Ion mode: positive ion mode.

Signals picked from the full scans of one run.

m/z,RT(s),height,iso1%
789.407,787,2.5e1,-
335.260,788,7.4e1,-
383.274,788,2.1e1,-
279.195,788,6.1e1,-
112.518,788,2.8e1,-
140.995,789,3.2e1,-
261.222,790,3.4e1,-
419.259,791,2.2e1,-
507.330,792,2.5e1,-
925.409,793,2.6e1,-
869.480,794,9.5e1,-
870.496,794,4.2e1,-
489.161,794,3.4e1,-
436.256,794,3.3e1,-
245.225,794,2.4e1,-
112.516,794,3.2e1,-
591.082,794,2.7e1,-
186.976,794,2.5e1,-
263.236,795,7.6e1,-
591.098,795,3.2e1,-
488.158,795,2.5e1,-
140.994,796,2.7e1,-
184.985,799,5.0e1,-
493.154,800,3.3e1,-
143.960,800,4.7e1,-
241.881,800,2.3e1,-
182.961,801,3.2e1,-
418.238,801,3.1e1,-
335.253,801,2.4e1,-
261.216,802,3.6e1,-
110.017,803,2.2e1,-
545.380,803,2.4e1,-
158.960,803,2.2e1,-
223.986,805,2.1e1,-
113.013,805,2.8e1,-
491.160,806,2.6e1,-
140.993,807,3.3e1,-
531.265,811,3.9e1,-
464.199,811,3.6e1,58
141.984,812,2.6e1,-
101.069,812,2.4e1,-
473.259,812,6.4e1,36
543.187,812,2.9e1,-
749.430,812,2.4e1,-
491.268,813,7.0e1,-
484.267,813,6.4e1,-
435.244,813,2.8e1,-
847.506,813,2.4e1,-
509.278,813,5.5e1,-
512.220,813,5.3e1,52
536.177,813,4.5e1,-
948.524,813,4.2e1,-
991.546,813,4.1e1,57
336.325,813,3.6e1,-
973.436,813,2.9e1,-
291.111,813,2.1e1,-
712.189,813,2.0e1,-
511.220,814,8.7e1,52
947.507,814,7.9e1,-
888.516,814,5.4e1,70
633.407,814,4.9e1,-
745.397,814,4.5e1,34
1503.700,814,3.9e1,97
542.183,814,3.8e1,-
600.403,814,3.2e1,-
599.403,814,3.0e1,-
780.807,814,2.1e1,110
1009.481,814,2.0e1,-
711.198,814,8.6e1,31
1023.442,814,8.0e1,-
537.186,814,6.9e1,-
705.325,814,3.5e1,58
989.530,814,3.0e1,-
705.838,814,2.4e1,83
691.416,814,2.4e1,-
514.317,814,2.1e1,-
529.379,815,9.0e1,44
290.607,815,8.1e1,-
1022.448,815,7.2e1,-
917.506,815,5.8e1,-
578.188,815,4.2e1,-
291.604,815,3.9e1,-
1121.386,815,2.3e1,-
539.680,815,2.3e1,-
1025.431,815,2.2e1,-
304.968,815,6.2e1,-
528.326,815,3.7e1,-
747.423,815,3.5e1,-
1019.443,815,3.5e1,-
780.306,815,2.9e1,-
449.242,815,2.9e1,-
540.685,815,2.5e1,-
582.204,815,2.3e1,-
1123.351,815,2.3e1,-
270.593,816,4.4e1,-
467.258,816,4.2e1,-
507.246,816,3.7e1,-
538.184,816,3.5e1,-
537.179,816,5.8e1,-
271.091,816,5.5e1,-
543.179,816,3.3e1,-
507.254,816,3.3e1,-
639.112,817,3.6e1,-
918.504,817,2.7e1,-
529.371,818,3.4e1,-
140.995,818,3.0e1,-
527.227,818,2.5e1,-
641.117,818,2.2e1,-
673.439,819,2.6e1,-
145.953,819,2.2e1,-
973.428,819,2.2e1,-
534.271,819,2.9e1,-
641.101,819,2.1e1,-
633.405,821,3.4e1,-
141.984,821,3.3e1,-
599.394,821,2.9e1,-
338.280,821,2.9e1,-
457.231,822,4.6e1,-
263.237,822,4.0e1,-
143.960,822,5.9e1,-
333.136,822,3.5e1,-
435.242,822,2.8e1,-
457.222,823,3.9e1,-
182.962,823,3.2e1,-
243.882,823,3.1e1,-
376.313,823,2.5e1,-
336.321,824,8.5e1,-
140.990,824,3.5e1,-
608.249,824,3.2e1,-
491.162,825,3.1e1,-
165.986,826,2.1e1,-
545.377,827,5.7e1,-
563.384,827,3.6e1,-
141.986,827,3.4e1,-
748.426,827,3.2e1,-
781.369,827,3.1e1,-
546.359,827,3.0e1,-
517.372,827,2.4e1,-
691.396,828,2.5e1,-
112.515,828,2.5e1,-
617.396,828,2.1e1,-
182.966,828,2.4e1,-
223.989,828,2.2e1,-
633.409,829,3.3e1,-
263.235,829,5.3e1,-
280.264,829,4.6e1,-
186.977,830,2.9e1,-
165.990,830,2.1e1,-
491.160,831,2.5e1,-
112.517,832,3.1e1,-
599.407,832,2.1e1,-
141.980,833,4.7e1,-
435.250,833,2.5e1,-
158.963,833,2.1e1,-
115.965,834,3.6e1,-
243.885,835,3.6e1,-
140.995,836,4.5e1,-
491.168,836,2.5e1,-
517.386,836,2.3e1,-
145.957,836,2.1e1,-
141.984,837,3.2e1,-
112.514,838,3.7e1,-
533.412,838,2.4e1,-
145.952,838,2.4e1,-
897.520,838,2.1e1,-
616.401,839,4.3e1,-
599.405,840,9.1e1,-
617.411,840,7.9e1,46
383.248,840,2.7e1,-
633.414,840,6.7e1,-
243.881,840,4.7e1,-
140.992,840,3.9e1,-
182.964,843,2.9e1,21
145.956,843,2.3e1,-
245.224,844,7.7e1,-
356.289,844,4.2e1,-
383.241,844,3.7e1,-
269.170,844,2.2e1,-
186.979,846,3.0e1,-
284.910,846,2.3e1,-
352.319,848,9.6e1,28
457.225,848,2.8e1,-
353.318,848,2.7e1,-
374.297,848,8.0e1,32
610.368,848,4.8e1,-
435.074,848,2.7e1,-
333.147,849,7.1e1,22
332.146,849,4.7e1,-
235.164,849,3.8e1,-
243.206,849,3.6e1,-
123.116,849,2.9e1,-
109.099,849,2.8e1,-
223.165,849,2.4e1,-
567.354,849,2.4e1,-
616.408,849,4.6e1,-
101.068,850,2.0e1,-
113.014,850,3.2e1,-
1045.596,851,2.5e1,96
691.397,852,6.4e1,-
811.515,852,7.0e1,-
867.306,852,5.8e1,58
668.383,852,5.2e1,-
1449.853,852,4.9e1,160
725.395,852,4.5e1,-
750.414,852,4.3e1,-
1438.920,852,3.1e1,-
804.365,852,2.1e1,-
806.386,853,9.2e1,67
691.407,853,8.2e1,-
505.349,853,7.7e1,-
768.387,853,7.7e1,-
764.376,853,7.6e1,-
765.386,853,7.0e1,54
831.287,853,6.6e1,-
769.380,853,6.2e1,-
649.392,853,5.7e1,-
353.272,853,5.3e1,-
425.283,853,4.5e1,-
1421.935,853,4.3e1,-
1477.846,853,4.3e1,-
798.534,853,4.0e1,-
1577.750,853,3.7e1,-
768.877,853,2.6e1,-
767.881,853,2.6e1,-
720.442,853,2.5e1,-
790.472,853,2.4e1,-
627.343,853,9.0e1,-
749.420,853,7.6e1,-
487.339,853,6.2e1,-
726.398,853,4.7e1,-
1579.753,853,3.7e1,-
849.296,853,3.0e1,-
727.389,853,2.9e1,74
269.083,853,2.8e1,-
650.399,854,3.3e1,-
760.367,854,2.8e1,-
665.391,854,2.3e1,-
317.203,855,2.5e1,-
498.314,856,4.3e1,-
255.076,856,2.5e1,-
738.916,856,7.8e1,-
764.390,856,5.8e1,-
731.434,856,4.8e1,-
816.372,856,4.5e1,-
1451.874,856,3.6e1,-
717.412,856,3.5e1,69
832.290,856,2.5e1,-
507.165,856,2.2e1,-
513.385,857,5.9e1,-
245.221,857,5.8e1,-
714.457,857,4.8e1,-
770.384,857,4.7e1,-
1477.840,857,4.6e1,91
254.085,857,4.4e1,-
269.169,857,4.3e1,-
561.829,857,4.3e1,110
434.245,857,3.9e1,-
869.297,857,3.6e1,-
352.315,857,3.6e1,-
771.373,857,3.4e1,-
562.817,857,2.2e1,-
377.265,857,3.1e1,-
580.385,858,2.1e1,-
573.385,858,8.6e1,-
383.249,858,8.4e1,-
317.208,858,6.3e1,-
598.391,858,6.2e1,-
639.394,858,3.9e1,-
365.246,858,3.8e1,-
167.104,858,3.8e1,-
186.977,858,3.4e1,-
574.396,858,3.3e1,-
654.413,858,3.2e1,-
299.197,858,3.2e1,-
233.154,858,3.0e1,-
631.394,858,2.9e1,-
613.374,858,2.3e1,-
291.193,859,3.0e1,-
182.963,859,2.8e1,-
399.253,860,2.7e1,-
141.984,860,5.0e1,-
243.884,860,4.7e1,-
142.988,861,2.4e1,-
139.988,862,9.0e1,-
140.996,862,4.4e1,-
417.233,862,2.7e1,-
443.323,862,2.3e1,-
245.875,862,2.1e1,-
184.984,863,7.2e1,-
270.091,864,3.9e1,-
182.960,864,2.8e1,-
243.884,865,5.4e1,-
141.982,865,4.9e1,-
145.956,865,2.9e1,-
186.983,866,2.9e1,-
143.960,867,6.8e1,-
633.409,867,2.3e1,-
284.909,867,2.2e1,-
245.880,868,2.5e1,-
337.267,868,2.3e1,-
367.187,869,5.8e1,-
186.978,870,3.1e1,-
542.185,870,2.3e1,-
145.953,871,2.2e1,-
680.477,872,6.1e1,-
536.184,872,2.7e1,-
182.963,872,2.3e1,-
1021.454,872,4.5e1,-
502.727,872,2.2e1,-
764.455,873,4.6e1,-
578.189,873,3.7e1,-
508.485,873,2.3e1,-
638.432,874,5.1e1,60
511.222,874,4.9e1,-
987.510,875,9.3e1,-
763.453,875,9.0e1,-
271.090,875,8.2e1,22
312.259,875,7.7e1,-
1021.442,875,7.5e1,-
947.510,875,4.3e1,-
1024.441,875,2.3e1,-
607.168,875,2.1e1,-
947.522,876,3.7e1,-
685.121,876,3.1e1,-
687.112,876,2.3e1,-
1043.425,876,2.1e1,-
483.269,876,8.5e1,-
184.986,876,6.6e1,-
503.216,876,3.2e1,-
988.510,877,5.4e1,43
511.217,877,4.7e1,70
502.211,877,3.8e1,63
433.236,877,3.2e1,-
352.319,877,2.2e1,-
540.187,878,9.0e1,-
243.883,878,4.0e1,-
291.604,878,2.9e1,-
290.604,878,5.6e1,36
484.263,878,2.7e1,-
1022.436,878,2.7e1,-
686.128,878,2.1e1,-
639.119,879,4.5e1,-
527.228,879,3.9e1,-
271.592,879,2.3e1,-
724.367,879,3.8e1,-
721.379,879,3.5e1,-
668.343,879,3.2e1,-
367.621,879,2.8e1,-
601.412,880,3.6e1,-
967.536,880,3.5e1,43
741.482,880,2.8e1,-
829.503,880,2.8e1,-
503.205,880,2.5e1,-
588.242,880,2.5e1,-
115.967,880,2.5e1,-
1174.679,880,2.0e1,-
497.306,880,7.4e1,-
617.413,880,6.7e1,-
754.499,880,6.0e1,59
599.399,880,3.8e1,-
739.389,880,2.6e1,-
692.439,881,3.5e1,-
616.406,881,3.5e1,-
633.409,881,3.3e1,-
383.685,881,3.0e1,-
641.121,881,2.4e1,-
498.303,881,2.1e1,-
706.393,881,2.0e1,-
625.312,881,7.4e1,-
624.308,881,6.2e1,59
600.409,881,4.4e1,-
433.226,881,3.2e1,-
647.383,881,2.5e1,-
383.178,882,7.5e1,58
312.257,882,6.3e1,-
269.172,882,4.3e1,-
243.881,882,4.1e1,-
483.261,882,5.5e1,-
384.181,882,3.8e1,-
506.461,882,2.6e1,-
245.877,882,2.2e1,-
543.189,884,3.1e1,-
511.214,884,2.4e1,-
550.538,884,2.1e1,-
485.289,884,2.1e1,-
271.088,885,5.5e1,-
270.596,885,3.2e1,-
624.309,885,3.2e1,-
705.387,885,2.5e1,-
685.122,885,2.1e1,-
767.440,885,3.0e1,-
721.440,885,2.3e1,-
223.986,885,2.3e1,-
578.187,885,2.2e1,-
636.631,885,2.2e1,-
520.474,885,2.0e1,-
559.390,886,2.9e1,-
245.884,886,2.7e1,-
506.472,886,2.0e1,-
743.427,886,9.1e1,52
